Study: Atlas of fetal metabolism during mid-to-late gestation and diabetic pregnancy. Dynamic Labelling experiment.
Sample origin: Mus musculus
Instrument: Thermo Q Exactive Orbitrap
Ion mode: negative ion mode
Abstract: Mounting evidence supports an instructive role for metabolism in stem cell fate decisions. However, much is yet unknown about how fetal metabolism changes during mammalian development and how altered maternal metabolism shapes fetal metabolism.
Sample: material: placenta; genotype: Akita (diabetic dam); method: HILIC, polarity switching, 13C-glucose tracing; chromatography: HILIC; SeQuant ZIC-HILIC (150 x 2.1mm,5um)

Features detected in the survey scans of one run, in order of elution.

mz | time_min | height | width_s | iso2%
259.970 | 8.34 | 5.8e5 | 17 | -
322.043 | 8.39 | 3.6e5 | 24 | -
347.038 | 8.39 | 2.7e5 | 20 | -
133.013 | 8.45 | 2.8e7 | 24 | 8
115.002 | 8.45 | 6.9e6 | 27 | 7
94.979 | 8.45 | 2.6e6 | 17 | -
136.023 | 8.45 | 6.6e5 | 24 | -
275.021 | 8.45 | 3.9e5 | 10 | -
71.012 | 8.45 | 2.7e5 | 27 | -
96.968 | 8.50 | 8.5e6 | 20 | -
274.140 | 8.50 | 1.1e6 | 14 | -
230.996 | 8.50 | 1.1e6 | 17 | -
194.945 | 8.50 | 7.2e5 | 20 | -
176.935 | 8.50 | 7.1e5 | 20 | -
216.927 | 8.50 | 4.5e5 | 20 | -
122.905 | 8.50 | 3.6e5 | 27 | -
314.904 | 8.50 | 2.2e5 | 14 | -
118.950 | 8.50 | 2.2e5 | 27 | -
259.021 | 8.56 | 2.0e6 | 27 | -
560.138 | 8.56 | 6.6e5 | 20 | 4
262.032 | 8.56 | 2.5e5 | 27 | 11
265.042 | 8.56 | 2.3e5 | 27 | -
445.051 | 8.62 | 1.8e6 | 17 | -
314.964 | 8.67 | 2.4e5 | 17 | -
482.100 | 8.73 | 1.7e6 | 17 | 7
629.132 | 8.73 | 6.2e5 | 17 | -
236.987 | 8.73 | 4.9e5 | 14 | -
321.062 | 8.73 | 3.1e5 | 14 | -
179.055 | 8.78 | 9.4e6 | 17 | 1
135.028 | 8.78 | 7.5e6 | 17 | -
289.032 | 8.78 | 1.7e6 | 21 | 14
161.044 | 8.78 | 1.2e6 | 17 | -
359.118 | 8.78 | 5.7e5 | 14 | -
207.013 | 8.78 | 5.6e5 | 31 | -
367.104 | 8.78 | 5.4e5 | 14 | -
283.029 | 8.78 | 4.7e5 | 17 | -
361.006 | 8.78 | 4.6e5 | 17 | -
174.946 | 8.78 | 3.4e5 | 44 | -
201.037 | 8.78 | 2.7e5 | 14 | -
292.042 | 8.78 | 2.1e5 | 21 | -
241.011 | 8.84 | 2.0e6 | 21 | 2
230.996 | 8.84 | 1.2e6 | 14 | -
124.006 | 8.84 | 2.7e5 | 31 | -
289.114 | 8.90 | 2.4e5 | 17 | -
341.108 | 8.90 | 2.2e5 | 27 | -
565.045 | 8.96 | 3.9e6 | 17 | 11
571.066 | 8.96 | 5.1e5 | 17 | -
568.055 | 8.96 | 4.8e5 | 17 | 18
282.020 | 8.96 | 4.3e5 | 17 | -
587.027 | 8.96 | 3.1e5 | 17 | 12
425.079 | 9.01 | 3.6e6 | 14 | 8
132.029 | 9.01 | 3.5e5 | 24 | -
447.061 | 9.01 | 2.8e5 | 17 | -
362.050 | 9.13 | 1.5e6 | 17 | 2
254.981 | 9.19 | 1.9e6 | 17 | 4
241.058 | 9.19 | 3.2e5 | 28 | -
259.022 | 9.25 | 4.4e6 | 18 | 6
166.053 | 9.25 | 1.5e6 | 71 | -
265.042 | 9.25 | 3.8e5 | 18 | -
262.032 | 9.25 | 3.1e5 | 18 | 17
505.986 | 9.31 | 8.7e6 | 14 | 4
426.021 | 9.31 | 1.9e6 | 14 | 3
402.993 | 9.31 | 8.7e5 | 17 | -
527.968 | 9.31 | 8.1e5 | 17 | -
78.958 | 9.31 | 7.2e5 | 21 | -
275.087 | 9.31 | 3.4e5 | 14 | -
549.950 | 9.31 | 3.3e5 | 17 | -
170.995 | 9.31 | 2.9e5 | 114 | -
234.913 | 9.31 | 2.2e5 | 17 | -
146.044 | 9.42 | 1.1e6 | 17 | -
128.034 | 9.42 | 2.6e5 | 21 | -
166.053 | 9.48 | 1.5e6 | 14 | -
172.957 | 9.48 | 1.0e6 | 14 | -
665.212 | 9.48 | 6.2e5 | 24 | 8
154.946 | 9.60 | 8.2e5 | 24 | -
232.924 | 9.60 | 3.2e5 | 21 | -
96.959 | 9.65 | 5.2e5 | 14 | -
88.987 | 9.71 | 7.5e5 | 14 | -
288.949 | 9.71 | 3.2e5 | 20 | -
184.984 | 9.77 | 1.2e6 | 17 | 2
226.941 | 9.77 | 2.6e5 | 17 | -
611.142 | 9.82 | 2.3e7 | 13 | 10
305.068 | 9.82 | 6.8e6 | 13 | -
633.124 | 9.82 | 1.7e6 | 17 | 10
709.110 | 9.82 | 8.5e5 | 17 | -
588.073 | 9.82 | 5.3e5 | 13 | -
655.106 | 9.82 | 5.0e5 | 17 | 8
306.066 | 9.82 | 4.9e5 | 13 | -
272.088 | 9.82 | 4.3e5 | 17 | -
731.092 | 9.82 | 4.1e5 | 17 | -
351.055 | 9.82 | 3.3e5 | 17 | -
304.060 | 9.82 | 2.8e5 | 13 | -
753.074 | 9.82 | 2.6e5 | 17 | -
306.075 | 9.82 | 2.3e5 | 20 | -
338.047 | 9.82 | 2.2e5 | 13 | -
271.056 | 9.88 | 6.4e5 | 13 | -
289.067 | 9.88 | 6.3e5 | 13 | -
96.959 | 9.93 | 1.3e7 | 17 | -
640.138 | 9.93 | 1.8e6 | 14 | 7
252.914 | 9.93 | 1.1e6 | 17 | -
174.936 | 9.93 | 9.2e5 | 17 | -
216.908 | 9.93 | 7.5e5 | 20 | -
118.941 | 9.93 | 7.0e5 | 20 | -
98.954 | 9.93 | 6.7e5 | 20 | -
554.121 | 9.93 | 2.8e5 | 14 | -
194.926 | 9.93 | 2.6e5 | 13 | -
261.072 | 9.99 | 5.5e5 | 14 | -
353.003 | 9.99 | 3.3e5 | 14 | -
172.957 | 10.22 | 1.6e6 | 35 | -
154.946 | 10.22 | 1.3e6 | 38 | -
232.924 | 10.28 | 3.7e5 | 35 | -
604.068 | 10.34 | 1.6e6 | 14 | 10
301.530 | 10.34 | 3.6e5 | 14 | -
482.959 | 10.40 | 1.2e6 | 14 | 3
442.015 | 10.40 | 3.5e5 | 17 | -
402.993 | 10.40 | 2.4e5 | 14 | -
535.082 | 10.57 | 2.2e5 | 14 | -
191.018 | 10.63 | 2.2e7 | 14 | 13
111.007 | 10.63 | 4.3e6 | 14 | -
112.011 | 10.63 | 9.2e5 | 14 | 9
173.008 | 10.63 | 6.5e5 | 21 | 10
87.007 | 10.63 | 4.8e5 | 14 | -
129.018 | 10.63 | 4.8e5 | 28 | 8
294.992 | 10.63 | 4.1e5 | 14 | -
113.014 | 10.63 | 4.0e5 | 10 | -
234.982 | 10.63 | 2.4e5 | 14 | -
481.975 | 10.63 | 2.3e5 | 17 | -
338.987 | 10.80 | 1.3e6 | 17 | 6
166.053 | 11.25 | 1.7e6 | 106 | -
521.981 | 11.37 | 4.9e5 | 17 | -
131.081 | 11.37 | 4.1e5 | 27 | -
194.905 | 11.42 | 3.8e6 | 51 | -
116.927 | 11.42 | 3.2e6 | 51 | -
272.882 | 11.42 | 7.0e5 | 51 | -
195.905 | 11.42 | 6.1e5 | 51 | 3
117.927 | 11.42 | 3.5e5 | 51 | -
162.959 | 11.53 | 2.5e5 | 209 | -
172.957 | 11.59 | 1.7e6 | 84 | -
228.931 | 11.59 | 3.6e5 | 176 | -
166.053 | 11.65 | 1.7e6 | 24 | -
166.053 | 11.81 | 1.8e6 | 23 | -
94.979 | 11.93 | 3.0e6 | 30 | -
323.145 | 12.20 | 4.6e5 | 23 | -
159.112 | 12.31 | 2.3e5 | 17 | -
94.979 | 12.47 | 3.0e6 | 60 | -
320.061 | 12.65 | 6.0e5 | 14 | -
302.051 | 12.65 | 5.9e5 | 14 | -
232.924 | 12.65 | 4.2e5 | 372 | -
94.979 | 12.92 | 3.2e6 | 36 | -
145.097 | 12.97 | 8.4e6 | 23 | -
313.185 | 12.97 | 1.8e6 | 23 | 1
319.062 | 12.97 | 4.0e5 | 16 | -
185.089 | 12.97 | 3.2e5 | 33 | -
172.957 | 13.14 | 2.0e6 | 172 | -
94.979 | 13.52 | 3.3e6 | 39 | -
154.946 | 13.52 | 1.6e6 | 401 | -
173.103 | 13.57 | 5.7e6 | 23 | -
131.081 | 13.57 | 2.4e6 | 23 | -
195.085 | 13.57 | 7.2e5 | 23 | -
178.058 | 13.57 | 4.8e5 | 23 | -
369.196 | 13.57 | 2.9e5 | 16 | -
235.078 | 13.57 | 2.6e5 | 23 | -
156.076 | 13.57 | 2.1e5 | 23 | -
166.053 | 13.63 | 1.7e6 | 36 | -
166.053 | 13.90 | 1.8e6 | 23 | -
94.979 | 14.23 | 2.9e6 | 13 | -
187.119 | 14.56 | 5.3e5 | 20 | -
94.979 | 14.68 | 3.1e6 | 33 | -
166.053 | 14.84 | 1.7e6 | 60 | -
162.959 | 14.84 | 2.2e5 | 36 | -
94.979 | 15.23 | 3.2e6 | 53 | -
94.992 | 16.12 | 9.6e5 | 126 | -
166.053 | 16.34 | 1.7e6 | 46 | -
166.053 | 17.21 | 1.7e6 | 20 | -
94.992 | 17.32 | 1.3e6 | 75 | -
94.979 | 17.43 | 3.1e6 | 39 | -
94.979 | 18.08 | 3.1e6 | 39 | -
166.053 | 18.30 | 1.7e6 | 33 | -
94.992 | 18.30 | 1.5e6 | 55 | -
94.979 | 19.01 | 3.1e6 | 50 | -
94.979 | 19.17 | 3.1e6 | 43 | -
94.992 | 19.17 | 1.8e6 | 59 | -
166.053 | 19.17 | 1.7e6 | 59 | -
406.901 | 19.17 | 1.0e6 | 144 | 13
328.924 | 19.17 | 5.8e5 | 380 | 10
314.885 | 19.17 | 2.7e5 | 473 | -
250.947 | 19.50 | 4.1e5 | 400 | -
154.958 | 19.56 | 7.9e5 | 240 | -
109.039 | 19.61 | 8.0e5 | 187 | -
254.918 | 19.83 | 2.4e5 | 472 | -
94.992 | 19.89 | 1.9e6 | 36 | -
94.979 | 20.05 | 3.0e6 | 33 | -
166.053 | 20.10 | 1.8e6 | 68 | -
94.992 | 20.21 | 1.8e6 | 19 | -
94.979 | 20.32 | 3.0e6 | 58 | -
94.992 | 20.64 | 1.9e6 | 26 | -
94.992 | 20.91 | 1.9e6 | 13 | -
172.969 | 20.91 | 4.3e5 | 406 | -
94.979 | 21.40 | 3.0e6 | 72 | -
166.053 | 21.40 | 1.9e6 | 62 | -
